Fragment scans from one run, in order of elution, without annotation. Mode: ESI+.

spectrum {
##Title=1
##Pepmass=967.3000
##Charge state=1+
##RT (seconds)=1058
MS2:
669.8747 = 20
804.6163 = 31
820.7002 = 17
835.2825 = 18
881.4884 = 100
882.4955 = 51
890.6043 = 16
921.4172 = 12
927.0258 = 16
949.8422 = 41
}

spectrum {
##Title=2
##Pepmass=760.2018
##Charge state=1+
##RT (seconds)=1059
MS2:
184.0737 = 15
223.0641 = 44
225.0434 = 12
266.9997 = 19
281.0515 = 55
285.0099 = 19
299.0622 = 22
341.0185 = 18
355.0706 = 100
429.0894 = 11
}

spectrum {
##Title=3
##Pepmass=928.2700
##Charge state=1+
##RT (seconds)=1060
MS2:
280.9735 = 57
298.9835 = 30
341.3053 = 54
345.2102 = 100
346.2127 = 18
363.2891 = 25
401.2379 = 21
459.2197 = 16
569.2198 = 11
783.4864 = 23
}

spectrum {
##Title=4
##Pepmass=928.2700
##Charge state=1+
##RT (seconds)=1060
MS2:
341.1591 = 29
345.2145 = 99
430.1157 = 30
431.0427 = 58
481.1839 = 33
569.1465 = 42
587.2440 = 40
621.2965 = 35
783.4775 = 31
893.0370 = 100
}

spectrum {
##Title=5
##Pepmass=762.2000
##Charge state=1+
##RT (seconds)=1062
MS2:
223.0639 = 65
266.9995 = 26
281.0514 = 79
282.0515 = 25
283.0485 = 38
285.0096 = 26
299.0616 = 29
355.0706 = 100
356.0712 = 53
357.0684 = 92
}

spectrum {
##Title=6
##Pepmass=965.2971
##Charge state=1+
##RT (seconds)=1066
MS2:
804.4832 = 18
876.8636 = 7
879.3807 = 7
880.4728 = 100
882.4998 = 12
883.4623 = 16
904.6758 = 12
922.7631 = 8
946.6979 = 9
947.6973 = 20
}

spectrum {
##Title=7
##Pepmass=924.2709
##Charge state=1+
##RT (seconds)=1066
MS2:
149.0452 = 13
266.9997 = 21
281.0512 = 34
283.0182 = 18
285.0095 = 26
299.0610 = 16
341.0184 = 52
355.0703 = 100
359.0285 = 25
429.0904 = 13
}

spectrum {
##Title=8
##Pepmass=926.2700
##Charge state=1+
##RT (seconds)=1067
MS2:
281.0493 = 17
355.0536 = 34
356.1483 = 20
357.0469 = 27
371.0721 = 17
429.1325 = 58
430.0897 = 37
431.1548 = 51
445.1066 = 17
891.1028 = 100
}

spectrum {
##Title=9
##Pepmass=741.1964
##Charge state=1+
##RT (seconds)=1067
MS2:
124.9997 = 3
147.0658 = 3
149.0455 = 5
184.0737 = 100
185.0783 = 4
221.0853 = 7
345.2990 = 2
460.9523 = 4
558.4918 = 4
}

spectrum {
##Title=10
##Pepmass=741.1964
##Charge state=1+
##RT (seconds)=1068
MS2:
183.9834 = 7
220.9982 = 10
429.0532 = 3
548.9280 = 3
563.0406 = 13
637.0267 = 15
651.0892 = 4
682.4183 = 7
723.2285 = 4
724.9968 = 100
}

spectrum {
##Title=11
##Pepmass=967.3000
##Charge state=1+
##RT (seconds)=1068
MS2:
747.5131 = 22
804.5213 = 47
805.4597 = 40
878.9890 = 55
881.4407 = 100
882.4043 = 54
884.4780 = 23
885.4079 = 24
890.7031 = 21
907.5225 = 28
}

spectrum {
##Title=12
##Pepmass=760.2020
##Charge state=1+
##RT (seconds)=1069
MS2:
184.0737 = 32
207.0328 = 12
223.0639 = 47
225.0434 = 15
266.9996 = 24
281.0514 = 63
285.0099 = 23
299.0622 = 26
341.0183 = 21
355.0705 = 100
}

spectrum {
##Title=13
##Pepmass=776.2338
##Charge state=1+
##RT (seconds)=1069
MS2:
133.0862 = 4
184.0736 = 100
191.9586 = 3
226.8812 = 3
252.8756 = 4
265.0010 = 3
347.9903 = 3
355.0696 = 4
651.5381 = 4
652.5413 = 4
}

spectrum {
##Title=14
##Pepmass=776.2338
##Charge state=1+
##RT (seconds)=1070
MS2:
184.0422 = 59
418.3735 = 46
503.0861 = 53
651.5204 = 52
716.4851 = 81
717.4912 = 68
741.1839 = 74
757.7142 = 46
758.6552 = 100
759.6353 = 39
}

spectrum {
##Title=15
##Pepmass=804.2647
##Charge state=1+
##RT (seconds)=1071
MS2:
146.9820 = 73
184.0736 = 29
266.9992 = 21
281.0514 = 49
299.0620 = 19
341.0183 = 52
355.0704 = 100
359.0288 = 24
599.5040 = 32
621.4861 = 93
}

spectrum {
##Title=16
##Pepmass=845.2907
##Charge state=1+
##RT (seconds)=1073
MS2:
184.0735 = 52
264.2681 = 44
285.0155 = 17
464.3149 = 71
502.3306 = 100
534.9686 = 14
544.1996 = 15
565.2619 = 27
603.2712 = 81
668.9604 = 37
}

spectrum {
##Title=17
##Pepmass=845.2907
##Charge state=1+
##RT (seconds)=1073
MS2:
264.2187 = 15
464.2470 = 73
502.2614 = 32
520.4123 = 17
603.1624 = 100
725.4254 = 44
756.9558 = 24
784.5920 = 15
785.3741 = 44
786.4607 = 26
}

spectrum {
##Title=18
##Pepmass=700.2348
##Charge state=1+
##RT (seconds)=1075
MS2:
164.0086 = 16
223.0638 = 20
266.9995 = 17
281.0513 = 36
285.0098 = 18
299.0620 = 17
341.0184 = 33
355.0704 = 100
536.4763 = 14
558.4579 = 15
}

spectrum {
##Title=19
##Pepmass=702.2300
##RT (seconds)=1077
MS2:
223.0637 = 25
281.0513 = 31
282.0515 = 12
341.0181 = 21
343.0163 = 23
355.0703 = 92
356.0712 = 48
357.0681 = 100
373.1006 = 13
431.0873 = 22
}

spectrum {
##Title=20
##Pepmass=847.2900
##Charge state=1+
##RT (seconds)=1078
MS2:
464.3619 = 30
521.5846 = 23
566.2823 = 23
603.4113 = 29
725.5891 = 25
758.1237 = 46
759.0663 = 54
787.6193 = 100
828.8141 = 26
829.6212 = 36
}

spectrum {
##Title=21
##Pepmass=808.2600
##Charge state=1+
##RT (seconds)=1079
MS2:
183.9290 = 100
185.0101 = 14
430.9998 = 24
433.0354 = 14
504.1534 = 15
504.9938 = 42
506.0120 = 33
506.9803 = 44
743.7940 = 17
744.9645 = 87
}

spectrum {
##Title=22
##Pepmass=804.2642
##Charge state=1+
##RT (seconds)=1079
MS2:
149.0451 = 18
266.9996 = 21
281.0513 = 48
285.0098 = 21
299.0620 = 22
341.0182 = 58
355.0704 = 100
359.0284 = 24
429.0887 = 14
621.4860 = 14
}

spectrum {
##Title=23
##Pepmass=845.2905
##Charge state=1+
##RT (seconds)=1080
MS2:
184.0723 = 4
252.2694 = 10
264.2687 = 100
265.2720 = 19
282.2804 = 13
502.3291 = 4
504.5153 = 5
520.5075 = 5
521.5145 = 6
603.2767 = 3
}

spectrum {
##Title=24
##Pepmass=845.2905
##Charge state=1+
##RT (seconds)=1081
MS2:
264.2117 = 100
265.2385 = 17
502.4140 = 78
503.4417 = 26
504.4941 = 15
520.4410 = 98
521.4769 = 32
682.6828 = 12
785.4169 = 26
786.4207 = 18
}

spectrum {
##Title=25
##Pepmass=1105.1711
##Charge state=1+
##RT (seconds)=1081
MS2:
966.8356 = 65
970.5043 = 12
982.9420 = 44
998.3345 = 28
999.0424 = 100
1040.8717 = 14
1054.1072 = 11
1055.0117 = 32
1070.4935 = 13
1071.1344 = 70
}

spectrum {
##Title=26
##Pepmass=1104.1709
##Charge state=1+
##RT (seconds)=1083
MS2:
892.0766 = 10
965.0068 = 12
966.0592 = 90
981.9857 = 51
997.0067 = 12
997.9781 = 98
1039.9750 = 12
1054.0085 = 58
1069.9771 = 100
1088.0695 = 13
}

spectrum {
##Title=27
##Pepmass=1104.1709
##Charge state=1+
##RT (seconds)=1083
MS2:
876.9965 = 9
890.9756 = 17
950.9363 = 8
964.9415 = 77
979.0493 = 8
981.0110 = 43
997.0712 = 100
1052.9196 = 71
1068.9258 = 89
1087.0979 = 9
}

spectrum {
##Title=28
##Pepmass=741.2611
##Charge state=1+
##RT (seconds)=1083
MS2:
95.0854 = 4
184.0735 = 100
185.0761 = 4
309.2846 = 2
337.2805 = 3
367.1843 = 2
599.5034 = 8
600.5076 = 29
}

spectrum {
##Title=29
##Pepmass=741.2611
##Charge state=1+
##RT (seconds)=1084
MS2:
184.0053 = 6
599.4220 = 48
600.4171 = 100
682.3592 = 12
723.4457 = 2
}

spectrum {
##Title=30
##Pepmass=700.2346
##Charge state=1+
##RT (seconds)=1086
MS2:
164.0087 = 8
223.0638 = 18
266.9993 = 21
281.0513 = 36
285.0097 = 19
299.0620 = 16
341.0182 = 34
355.0703 = 100
359.0286 = 15
429.0890 = 8
}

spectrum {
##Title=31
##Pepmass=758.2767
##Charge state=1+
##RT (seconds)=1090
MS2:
184.0735 = 100
185.0774 = 12
223.0636 = 6
266.9994 = 8
281.0510 = 11
285.0100 = 6
341.0180 = 26
355.0700 = 37
359.0289 = 12
429.0883 = 8
}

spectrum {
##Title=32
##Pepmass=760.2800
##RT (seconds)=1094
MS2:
355.0016 = 18
357.0125 = 11
429.0205 = 49
430.0332 = 40
431.0187 = 100
445.1012 = 8
447.0923 = 19
653.0737 = 10
667.8945 = 13
669.0269 = 56
}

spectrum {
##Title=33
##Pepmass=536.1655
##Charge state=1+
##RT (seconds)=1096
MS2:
147.0659 = 22
149.0451 = 33
221.0849 = 13
223.0640 = 9
281.0514 = 100
299.0621 = 42
326.9662 = 15
341.0184 = 15
344.9770 = 11
415.0372 = 44
}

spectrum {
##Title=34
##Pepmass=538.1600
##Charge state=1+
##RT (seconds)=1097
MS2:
147.0659 = 35
149.0451 = 55
281.0514 = 90
282.0518 = 41
283.0486 = 100
299.0619 = 37
301.0593 = 41
328.9635 = 19
343.0157 = 21
417.0354 = 74
}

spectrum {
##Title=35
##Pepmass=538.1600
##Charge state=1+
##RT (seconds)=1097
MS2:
280.9821 = 13
281.9763 = 8
282.9702 = 15
298.8940 = 3
300.9496 = 2
504.1391 = 11
505.0189 = 48
520.0632 = 23
521.0217 = 100
}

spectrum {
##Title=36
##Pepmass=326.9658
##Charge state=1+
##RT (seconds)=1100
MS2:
156.0933 = 30
197.1047 = 81
238.1709 = 42
251.1082 = 46
253.2608 = 46
269.3260 = 42
272.2834 = 63
290.2011 = 36
309.2628 = 100
310.2087 = 78
}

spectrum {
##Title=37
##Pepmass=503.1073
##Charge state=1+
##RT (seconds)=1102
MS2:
147.0659 = 48
149.0451 = 73
221.0847 = 27
281.0514 = 100
299.0621 = 41
326.9662 = 37
341.0182 = 25
344.9768 = 26
359.0289 = 11
415.0371 = 50
}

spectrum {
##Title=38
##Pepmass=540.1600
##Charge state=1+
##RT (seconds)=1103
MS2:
147.0657 = 25
149.0450 = 42
151.0417 = 26
281.0514 = 29
282.0515 = 27
283.0484 = 100
284.0491 = 32
285.0457 = 41
301.0588 = 46
419.0328 = 59
}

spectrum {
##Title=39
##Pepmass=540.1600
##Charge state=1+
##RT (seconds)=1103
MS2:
281.1075 = 3
282.1071 = 4
283.0705 = 11
284.0452 = 4
285.1009 = 6
300.9970 = 2
505.9007 = 3
507.0662 = 43
523.0370 = 100
}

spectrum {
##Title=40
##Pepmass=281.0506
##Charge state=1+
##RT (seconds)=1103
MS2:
136.9022 = 25
163.1429 = 45
180.1984 = 24
205.1553 = 47
239.2394 = 13
245.8079 = 27
263.3317 = 77
265.0316 = 82
267.0471 = 100
268.9987 = 14
}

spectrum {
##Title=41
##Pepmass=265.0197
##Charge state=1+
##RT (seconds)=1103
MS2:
111.0682 = 10
126.9049 = 9
133.1040 = 15
136.9760 = 15
205.1186 = 19
206.0803 = 100
206.9703 = 19
246.8975 = 54
250.1926 = 16
254.8722 = 11
}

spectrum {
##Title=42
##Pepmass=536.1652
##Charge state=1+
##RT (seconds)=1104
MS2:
147.0659 = 22
149.0451 = 32
221.0848 = 12
223.0640 = 9
281.0513 = 100
299.0621 = 42
326.9661 = 14
341.0183 = 16
344.9768 = 9
415.0372 = 43
}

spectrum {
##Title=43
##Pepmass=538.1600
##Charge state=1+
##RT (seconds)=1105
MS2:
147.0657 = 34
149.0450 = 54
281.0512 = 88
282.0518 = 41
283.0484 = 100
299.0617 = 36
301.0591 = 40
328.9633 = 18
343.0156 = 22
417.0351 = 79
}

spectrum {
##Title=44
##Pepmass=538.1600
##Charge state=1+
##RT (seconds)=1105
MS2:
281.0501 = 11
282.0429 = 6
283.0549 = 15
299.0081 = 2
504.1805 = 4
505.0621 = 46
520.2792 = 9
521.0671 = 100
}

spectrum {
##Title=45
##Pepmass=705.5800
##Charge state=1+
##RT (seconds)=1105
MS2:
124.9999 = 3
184.0736 = 100
185.0772 = 26
186.0779 = 10
}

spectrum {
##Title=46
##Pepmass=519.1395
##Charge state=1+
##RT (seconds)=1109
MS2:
147.0658 = 28
149.0450 = 37
221.0848 = 13
281.0513 = 100
299.0622 = 41
326.9666 = 18
341.0172 = 14
344.9764 = 13
359.0288 = 6
415.0375 = 20
}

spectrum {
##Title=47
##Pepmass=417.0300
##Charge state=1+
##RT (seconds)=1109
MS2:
151.0755 = 12
209.8068 = 4
326.9673 = 14
327.9666 = 11
328.9633 = 77
344.9784 = 7
345.9760 = 7
346.9740 = 58
401.0039 = 7
417.0352 = 100
}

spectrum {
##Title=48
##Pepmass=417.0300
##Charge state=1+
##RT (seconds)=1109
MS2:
151.1087 = 15
190.8464 = 7
219.0876 = 7
327.0620 = 25
327.9621 = 20
329.0398 = 100
329.9864 = 7
346.9456 = 30
371.3990 = 13
373.2868 = 12
}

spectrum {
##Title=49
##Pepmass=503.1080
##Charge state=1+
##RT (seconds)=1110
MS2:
147.0660 = 49
149.0452 = 77
221.0850 = 25
281.0515 = 100
299.0622 = 42
326.9664 = 38
341.0186 = 28
344.9771 = 25
359.0294 = 11
415.0374 = 51
}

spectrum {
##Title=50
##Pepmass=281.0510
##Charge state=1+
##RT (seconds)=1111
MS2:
111.0687 = 17
150.0470 = 17
169.0789 = 18
180.8945 = 20
203.7593 = 22
207.0643 = 54
245.2014 = 19
263.1892 = 93
265.2829 = 25
267.0400 = 100
}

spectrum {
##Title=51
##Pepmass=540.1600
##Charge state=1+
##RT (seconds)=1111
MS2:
147.0660 = 24
149.0452 = 39
151.0418 = 27
281.0512 = 31
282.0514 = 28
283.0487 = 100
284.0492 = 36
285.0461 = 42
301.0594 = 41
419.0333 = 66
}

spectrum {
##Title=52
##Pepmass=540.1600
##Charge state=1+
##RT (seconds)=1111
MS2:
281.0277 = 3
281.9620 = 3
282.9643 = 12
283.9752 = 4
284.9503 = 6
300.9674 = 2
506.9368 = 45
522.9624 = 100
}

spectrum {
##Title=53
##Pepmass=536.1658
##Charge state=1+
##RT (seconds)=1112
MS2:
147.0659 = 22
149.0452 = 32
221.0848 = 12
223.0639 = 9
281.0515 = 100
299.0622 = 42
326.9663 = 14
341.0185 = 16
344.9771 = 10
415.0372 = 43
}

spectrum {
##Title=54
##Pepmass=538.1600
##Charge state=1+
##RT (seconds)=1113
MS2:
147.0657 = 35
149.0450 = 48
281.0512 = 87
282.0514 = 40
283.0485 = 100
299.0618 = 35
301.0591 = 43
328.9627 = 19
343.0155 = 22
417.0352 = 81
}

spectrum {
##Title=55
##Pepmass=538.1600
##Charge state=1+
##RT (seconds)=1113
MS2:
280.9533 = 11
281.9746 = 6
282.9731 = 13
504.1587 = 5
504.9980 = 46
520.3525 = 10
521.0136 = 100
}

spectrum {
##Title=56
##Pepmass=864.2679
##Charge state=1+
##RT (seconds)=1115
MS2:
223.0630 = 16
237.0795 = 66
266.9993 = 26
281.0515 = 42
285.0100 = 29
299.0626 = 20
341.0185 = 53
355.0707 = 100
359.0285 = 21
526.3301 = 22
}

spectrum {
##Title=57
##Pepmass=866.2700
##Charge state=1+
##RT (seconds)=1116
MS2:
354.9925 = 76
356.0143 = 43
357.0047 = 58
428.9355 = 17
431.0419 = 17
446.1914 = 13
447.1184 = 12
505.0460 = 16
816.9490 = 100
831.0995 = 36
}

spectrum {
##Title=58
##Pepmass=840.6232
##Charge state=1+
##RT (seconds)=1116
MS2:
104.1068 = 26
175.9212 = 23
184.0735 = 100
479.2943 = 23
480.2993 = 32
538.5834 = 28
697.4244 = 24
749.1974 = 22
749.3259 = 21
781.5178 = 53
}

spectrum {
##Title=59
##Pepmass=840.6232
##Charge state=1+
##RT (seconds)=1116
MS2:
526.3342 = 2
655.5057 = 6
657.4341 = 2
688.4894 = 3
755.5548 = 3
780.6266 = 9
781.4944 = 21
782.5453 = 100
808.5488 = 6
822.6688 = 8
}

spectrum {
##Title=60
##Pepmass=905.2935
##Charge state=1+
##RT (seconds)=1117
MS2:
478.2244 = 39
526.2390 = 53
527.3619 = 12
648.3223 = 31
649.2344 = 20
804.5648 = 21
844.4737 = 100
845.4240 = 82
846.5887 = 15
887.6455 = 15
}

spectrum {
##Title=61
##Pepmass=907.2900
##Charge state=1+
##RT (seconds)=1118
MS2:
308.0130 = 19
478.3402 = 16
526.3104 = 41
650.2026 = 22
651.0923 = 19
788.4447 = 11
846.4090 = 100
847.4479 = 75
889.0709 = 22
889.8485 = 18
}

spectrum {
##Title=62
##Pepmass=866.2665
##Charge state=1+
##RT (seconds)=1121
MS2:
354.9583 = 36
356.0941 = 34
356.9839 = 67
358.0156 = 18
358.9340 = 14
431.0675 = 15
505.1194 = 16
506.0187 = 13
818.8795 = 100
833.1740 = 38
}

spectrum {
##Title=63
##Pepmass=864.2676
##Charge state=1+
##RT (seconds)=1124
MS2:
223.0640 = 10
237.0797 = 61
266.9999 = 28
281.0510 = 46
285.0114 = 28
299.0609 = 15
341.0181 = 46
355.0703 = 100
359.0280 = 15
526.3275 = 15
}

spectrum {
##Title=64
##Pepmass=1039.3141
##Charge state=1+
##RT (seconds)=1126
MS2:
692.5804 = 9
722.0177 = 28
880.6628 = 22
889.6403 = 14
952.0491 = 11
965.5867 = 24
976.9559 = 21
978.6561 = 63
979.5902 = 100
1022.7404 = 17
}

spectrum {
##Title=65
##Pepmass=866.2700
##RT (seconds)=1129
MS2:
281.0572 = 15
355.0485 = 49
356.1136 = 27
357.0453 = 36
430.9847 = 16
503.0638 = 12
504.1870 = 16
781.6041 = 16
816.8527 = 100
831.2457 = 34
}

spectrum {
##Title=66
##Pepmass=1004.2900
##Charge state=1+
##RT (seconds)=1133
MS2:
341.8779 = 16
357.0182 = 20
372.9798 = 17
431.0451 = 28
432.0284 = 29
447.1254 = 17
506.1225 = 22
507.1035 = 25
968.1836 = 16
969.1701 = 100
}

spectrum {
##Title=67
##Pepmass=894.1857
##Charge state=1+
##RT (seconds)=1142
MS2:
147.0657 = 39
149.0450 = 65
221.0848 = 35
281.0520 = 22
400.9850 = 18
460.9520 = 39
534.9696 = 47
594.9376 = 65
608.9926 = 9
668.9567 = 100
}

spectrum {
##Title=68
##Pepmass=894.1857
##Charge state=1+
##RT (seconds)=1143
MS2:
682.8657 = 4
756.9055 = 12
770.8954 = 7
786.9995 = 3
844.9868 = 36
857.6946 = 3
858.9841 = 100
860.9070 = 15
876.3653 = 10
877.0610 = 32
}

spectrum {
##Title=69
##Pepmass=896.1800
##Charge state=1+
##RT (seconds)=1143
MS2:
684.9780 = 5
759.0726 = 14
773.0022 = 8
846.2635 = 6
847.0322 = 39
860.4376 = 19
861.0768 = 100
863.0854 = 14
878.9032 = 42
879.5671 = 3
}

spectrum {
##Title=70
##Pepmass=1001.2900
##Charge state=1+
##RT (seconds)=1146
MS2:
281.0789 = 17
355.1432 = 22
356.1154 = 20
373.1247 = 22
429.3442 = 34
430.1698 = 35
431.0873 = 34
505.0521 = 20
965.5434 = 30
966.3032 = 100
}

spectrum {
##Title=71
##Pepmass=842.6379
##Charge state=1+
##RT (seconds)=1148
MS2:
184.0068 = 11
478.3210 = 4
502.2903 = 7
504.4027 = 4
659.5121 = 16
782.7191 = 8
783.4672 = 76
784.6149 = 100
810.4982 = 3
824.5917 = 4
}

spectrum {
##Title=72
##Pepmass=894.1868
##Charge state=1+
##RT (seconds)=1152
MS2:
682.9821 = 4
756.9599 = 7
770.9531 = 66
786.9264 = 56
845.0377 = 16
859.0002 = 31
861.1226 = 5
875.5092 = 7
876.9428 = 100
877.7639 = 4
}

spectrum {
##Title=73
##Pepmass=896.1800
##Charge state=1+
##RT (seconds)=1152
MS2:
772.2115 = 12
773.0326 = 65
787.0503 = 7
788.1496 = 15
789.0967 = 62
847.1242 = 20
861.0936 = 39
877.4157 = 8
878.4543 = 41
879.0754 = 100
}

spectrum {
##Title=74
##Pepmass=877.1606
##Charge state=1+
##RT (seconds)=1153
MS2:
502.2497 = 7
682.9580 = 16
756.9230 = 7
759.5808 = 31
760.5394 = 9
770.8897 = 100
787.0538 = 35
844.8606 = 18
858.9250 = 38
859.8672 = 13
}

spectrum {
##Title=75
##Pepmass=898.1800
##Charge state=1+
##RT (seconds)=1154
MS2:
773.0766 = 9
774.1677 = 13
775.0225 = 50
789.0531 = 7
790.0531 = 11
791.0154 = 52
849.0078 = 12
863.0820 = 19
879.6673 = 17
880.9583 = 100
}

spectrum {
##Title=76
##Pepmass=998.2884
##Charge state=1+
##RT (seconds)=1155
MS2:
281.0744 = 32
341.0699 = 29
355.0548 = 62
371.1726 = 20
429.0551 = 100
445.0938 = 31
503.0430 = 66
519.1348 = 12
961.6454 = 20
963.0275 = 92
}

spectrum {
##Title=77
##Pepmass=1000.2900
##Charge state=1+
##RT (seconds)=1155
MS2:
281.1302 = 47
355.1159 = 57
356.0500 = 33
373.1103 = 28
428.9923 = 75
430.1432 = 29
431.0554 = 48
503.1853 = 33
505.0917 = 48
965.1215 = 100
}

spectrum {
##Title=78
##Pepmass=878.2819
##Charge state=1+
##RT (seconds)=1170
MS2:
223.0637 = 11
225.0411 = 12
266.9986 = 32
281.0509 = 43
285.0094 = 24
299.0622 = 19
341.0181 = 52
355.0699 = 100
359.0282 = 23
511.3861 = 14
}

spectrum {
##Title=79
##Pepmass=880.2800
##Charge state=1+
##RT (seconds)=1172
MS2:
280.9053 = 16
354.9552 = 81
355.9442 = 46
356.9512 = 61
428.9905 = 18
430.9557 = 14
503.0218 = 18
503.9686 = 14
504.9983 = 20
816.9556 = 100
}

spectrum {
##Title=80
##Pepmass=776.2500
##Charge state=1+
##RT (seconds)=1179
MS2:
146.9819 = 100
184.0736 = 45
281.0505 = 17
355.0703 = 38
356.0706 = 17
357.0678 = 28
570.5482 = 35
592.5295 = 52
593.5333 = 21
716.5230 = 19
}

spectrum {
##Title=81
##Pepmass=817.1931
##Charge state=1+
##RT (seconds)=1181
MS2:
528.3866 = 12
623.1052 = 28
675.7499 = 12
688.7017 = 10
697.0534 = 28
711.0916 = 100
727.0760 = 31
757.4860 = 12
785.1434 = 25
799.2419 = 25
}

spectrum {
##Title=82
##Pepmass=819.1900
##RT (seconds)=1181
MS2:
183.9735 = 100
625.0258 = 10
635.4056 = 21
636.4990 = 10
698.9931 = 10
713.0830 = 38
729.0338 = 12
759.3506 = 75
760.4714 = 41
800.9787 = 20
}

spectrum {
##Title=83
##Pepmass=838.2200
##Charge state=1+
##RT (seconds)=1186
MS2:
90.0815 = 19
120.1159 = 18
184.0733 = 100
435.6664 = 18
478.7992 = 18
755.9271 = 15
777.4138 = 16
}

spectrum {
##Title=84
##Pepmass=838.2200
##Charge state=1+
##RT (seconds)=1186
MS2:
681.3484 = 12
715.1562 = 24
731.1131 = 14
778.5847 = 17
779.6106 = 18
788.3256 = 13
789.2856 = 17
804.9021 = 24
819.6528 = 18
821.0013 = 100
}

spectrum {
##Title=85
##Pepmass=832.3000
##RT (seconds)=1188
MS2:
146.9820 = 48
184.0736 = 16
281.0517 = 4
341.0188 = 3
355.0709 = 9
491.2522 = 3
627.5349 = 24
648.5005 = 5
649.5175 = 100
773.5092 = 46
}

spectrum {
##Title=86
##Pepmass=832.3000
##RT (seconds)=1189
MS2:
281.0241 = 23
355.0291 = 11
429.0195 = 27
445.0333 = 7
503.0425 = 59
649.4601 = 22
740.3375 = 8
741.1129 = 29
772.6119 = 15
773.4681 = 100
}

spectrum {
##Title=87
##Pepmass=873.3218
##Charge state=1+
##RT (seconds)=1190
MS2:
492.3316 = 84
502.4150 = 31
591.4876 = 29
593.4709 = 70
603.3325 = 84
788.5919 = 100
791.6978 = 39
813.5345 = 83
814.4979 = 65
855.6255 = 45
}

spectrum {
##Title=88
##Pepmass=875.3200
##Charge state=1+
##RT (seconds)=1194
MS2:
493.4910 = 8
593.4413 = 10
594.4223 = 10
603.1984 = 7
604.2781 = 9
790.4808 = 100
815.4509 = 14
816.4520 = 9
844.8204 = 6
857.2723 = 10
}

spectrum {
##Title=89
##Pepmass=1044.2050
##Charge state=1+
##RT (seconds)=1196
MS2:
832.1177 = 58
847.9388 = 13
906.1232 = 50
938.1987 = 36
956.9313 = 17
985.8411 = 16
994.1050 = 100
1009.4508 = 18
1010.2256 = 86
1027.8638 = 26
}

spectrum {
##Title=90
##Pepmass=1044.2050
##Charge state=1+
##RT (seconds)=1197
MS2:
830.9092 = 41
905.0152 = 38
937.0009 = 43
983.7737 = 28
992.3970 = 21
993.0585 = 100
1001.7921 = 21
1008.4703 = 20
1009.1638 = 81
1025.7795 = 22
}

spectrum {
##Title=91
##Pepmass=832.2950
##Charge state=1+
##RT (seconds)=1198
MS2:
146.9819 = 83
149.0447 = 3
184.0737 = 14
355.0710 = 3
491.2535 = 4
627.5347 = 40
648.5667 = 2
649.5171 = 100
655.8998 = 5
773.5065 = 16
}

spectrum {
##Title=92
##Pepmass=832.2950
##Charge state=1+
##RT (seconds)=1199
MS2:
281.0214 = 5
355.0143 = 3
371.0132 = 2
429.0188 = 6
503.0190 = 14
649.4907 = 19
740.9792 = 8
773.4186 = 100
}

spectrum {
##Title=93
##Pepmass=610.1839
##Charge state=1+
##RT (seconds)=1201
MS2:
149.0454 = 14
221.0852 = 37
267.0000 = 17
281.0519 = 26
285.0103 = 17
299.0627 = 10
355.0710 = 100
356.0716 = 14
400.9860 = 18
415.0378 = 11
}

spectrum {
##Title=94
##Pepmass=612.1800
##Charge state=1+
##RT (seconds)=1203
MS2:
149.0451 = 20
221.0848 = 45
266.9997 = 17
281.0515 = 24
283.0489 = 17
285.0100 = 15
355.0707 = 72
356.0714 = 54
357.0685 = 100
402.9836 = 21
}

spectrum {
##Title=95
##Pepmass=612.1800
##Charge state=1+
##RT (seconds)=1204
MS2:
221.0685 = 6
281.0332 = 6
283.0613 = 4
355.0802 = 83
356.0672 = 75
357.0445 = 100
371.1056 = 4
372.0599 = 4
373.0413 = 6
579.0690 = 8
}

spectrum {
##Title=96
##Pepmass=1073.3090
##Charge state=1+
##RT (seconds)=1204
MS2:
281.0021 = 20
355.0162 = 57
356.0060 = 25
357.0258 = 28
429.0418 = 36
431.0358 = 27
503.0118 = 26
504.0595 = 22
505.1023 = 18
1038.9916 = 100
}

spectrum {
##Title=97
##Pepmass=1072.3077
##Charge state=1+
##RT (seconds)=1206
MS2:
281.0248 = 34
355.0309 = 100
355.9961 = 51
371.0759 = 30
428.9955 = 66
430.0727 = 41
503.0768 = 59
504.0885 = 56
1037.5416 = 51
1038.1779 = 99
}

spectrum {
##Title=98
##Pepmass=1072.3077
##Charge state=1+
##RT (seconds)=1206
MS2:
266.9698 = 14
281.0334 = 39
340.9572 = 28
355.0067 = 100
371.0516 = 24
429.0074 = 67
445.0084 = 22
503.0342 = 61
576.8803 = 15
1036.9625 = 93
}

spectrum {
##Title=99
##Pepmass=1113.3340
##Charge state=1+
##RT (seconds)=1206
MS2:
765.3668 = 52
831.1350 = 54
856.5855 = 87
938.8024 = 60
951.3362 = 33
971.3164 = 49
989.6943 = 84
1024.9749 = 73
1027.6567 = 100
1028.7898 = 38
}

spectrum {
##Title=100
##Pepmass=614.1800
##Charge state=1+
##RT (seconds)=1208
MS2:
221.0846 = 29
223.0811 = 31
268.9967 = 22
283.0482 = 25
287.0069 = 22
355.0702 = 24
356.0708 = 31
357.0681 = 100
358.0680 = 46
359.0660 = 57
}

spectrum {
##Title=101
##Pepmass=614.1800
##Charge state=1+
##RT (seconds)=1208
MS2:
223.0670 = 5
283.1001 = 6
355.0303 = 21
356.0732 = 31
357.0490 = 100
358.0437 = 50
359.0297 = 58
373.1243 = 4
581.0626 = 9
597.0927 = 4
}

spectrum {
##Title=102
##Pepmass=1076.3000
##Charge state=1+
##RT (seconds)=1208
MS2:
282.9667 = 10
355.1154 = 25
356.1024 = 19
357.0643 = 31
358.1054 = 10
429.0201 = 16
430.0891 = 12
431.0773 = 24
505.1082 = 14
1041.0098 = 100
}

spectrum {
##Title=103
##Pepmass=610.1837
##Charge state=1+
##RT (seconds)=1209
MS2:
147.0659 = 7
149.0451 = 12
221.0847 = 34
266.9995 = 16
281.0513 = 24
285.0099 = 16
299.0620 = 10
355.0703 = 100
400.9852 = 16
415.0371 = 11
}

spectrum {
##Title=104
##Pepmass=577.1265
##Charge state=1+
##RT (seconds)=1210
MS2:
147.0658 = 27
149.0451 = 52
221.0844 = 100
239.0947 = 22
266.9994 = 27
281.0516 = 56
285.0087 = 19
299.0599 = 21
355.0706 = 54
400.9845 = 65
}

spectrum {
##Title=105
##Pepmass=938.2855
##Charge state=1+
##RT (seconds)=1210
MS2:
149.0449 = 15
223.0648 = 13
237.0794 = 69
266.9993 = 31
281.0509 = 38
285.0094 = 27
299.0621 = 18
341.0182 = 66
355.0702 = 100
359.0289 = 27
}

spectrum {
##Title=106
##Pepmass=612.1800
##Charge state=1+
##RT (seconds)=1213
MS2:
149.0450 = 18
221.0846 = 42
223.0810 = 16
266.9992 = 15
281.0511 = 24
283.0485 = 17
355.0703 = 73
356.0709 = 49
357.0680 = 100
402.9829 = 20
}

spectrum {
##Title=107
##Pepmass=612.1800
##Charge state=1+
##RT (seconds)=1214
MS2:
221.1135 = 4
281.1228 = 5
282.1826 = 3
283.1688 = 4
355.0812 = 68
356.1084 = 50
357.0583 = 100
371.1047 = 4
373.1621 = 5
579.0948 = 7
}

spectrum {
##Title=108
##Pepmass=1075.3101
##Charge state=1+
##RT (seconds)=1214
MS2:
281.0049 = 25
355.0632 = 43
356.1443 = 38
357.1145 = 35
358.0922 = 20
429.1615 = 23
430.0741 = 21
431.0535 = 22
504.0472 = 23
1040.1683 = 100
}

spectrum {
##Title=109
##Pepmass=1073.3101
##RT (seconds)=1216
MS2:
280.9283 = 39
341.0164 = 22
354.9570 = 80
355.9658 = 32
428.9999 = 49
430.0799 = 31
445.0497 = 22
503.0311 = 36
504.0345 = 40
1038.0575 = 100
}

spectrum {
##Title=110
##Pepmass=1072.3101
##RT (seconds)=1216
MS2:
266.8963 = 12
280.9736 = 28
341.0076 = 27
354.9629 = 100
371.0906 = 21
428.9464 = 58
445.0297 = 16
503.0817 = 42
577.0163 = 10
1036.9918 = 94
}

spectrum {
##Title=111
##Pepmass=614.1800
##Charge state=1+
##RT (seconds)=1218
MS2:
149.0450 = 21
221.0845 = 30
223.0811 = 33
283.0486 = 26
287.0069 = 21
356.0708 = 25
357.0679 = 100
358.0679 = 44
359.0659 = 60
404.9791 = 20
}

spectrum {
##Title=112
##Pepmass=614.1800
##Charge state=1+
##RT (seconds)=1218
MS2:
221.2190 = 4
223.0670 = 6
283.0223 = 6
355.0697 = 25
356.0658 = 27
357.0728 = 100
358.0752 = 58
359.0740 = 71
581.1707 = 11
597.1213 = 6
}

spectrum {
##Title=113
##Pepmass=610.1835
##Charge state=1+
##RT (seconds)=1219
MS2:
147.0659 = 8
149.0451 = 12
221.0847 = 33
266.9995 = 16
281.0514 = 24
285.0098 = 15
299.0620 = 10
355.0704 = 100
400.9852 = 17
415.0371 = 10
}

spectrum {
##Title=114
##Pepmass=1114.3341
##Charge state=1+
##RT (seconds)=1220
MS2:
476.7929 = 4
720.9595 = 9
721.7437 = 7
745.3851 = 3
746.6154 = 2
750.7307 = 100
751.5021 = 9
782.5206 = 13
842.2731 = 13
934.3458 = 2
}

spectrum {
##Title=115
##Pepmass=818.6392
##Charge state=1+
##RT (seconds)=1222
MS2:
184.0591 = 20
504.3087 = 2
675.9758 = 2
690.3449 = 5
758.5114 = 7
759.5880 = 34
760.5818 = 100
}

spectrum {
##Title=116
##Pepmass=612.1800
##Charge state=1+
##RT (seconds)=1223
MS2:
149.0452 = 17
221.0847 = 40
223.0813 = 15
266.9993 = 16
281.0514 = 22
283.0483 = 15
355.0705 = 68
356.0711 = 44
357.0681 = 100
402.9831 = 18
}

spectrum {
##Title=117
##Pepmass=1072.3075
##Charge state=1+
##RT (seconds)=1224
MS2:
281.1442 = 32
355.1052 = 100
356.0995 = 48
371.1558 = 35
429.0591 = 47
430.0594 = 34
503.1251 = 38
504.1987 = 39
1037.3046 = 35
1038.1896 = 100
}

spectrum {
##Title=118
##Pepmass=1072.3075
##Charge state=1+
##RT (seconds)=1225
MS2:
267.1524 = 16
281.0334 = 29
341.0147 = 24
355.0453 = 100
371.1576 = 25
429.0117 = 64
445.0977 = 33
503.0583 = 52
1036.5203 = 23
1037.2527 = 71
}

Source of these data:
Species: Homo sapiens
MS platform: LTQ Velos ETD
Sample: material: blood plasma; clinical group: undiagnosed disease network participant (proband or relative); method: LC-MS/MS lipidomics, positive mode
Data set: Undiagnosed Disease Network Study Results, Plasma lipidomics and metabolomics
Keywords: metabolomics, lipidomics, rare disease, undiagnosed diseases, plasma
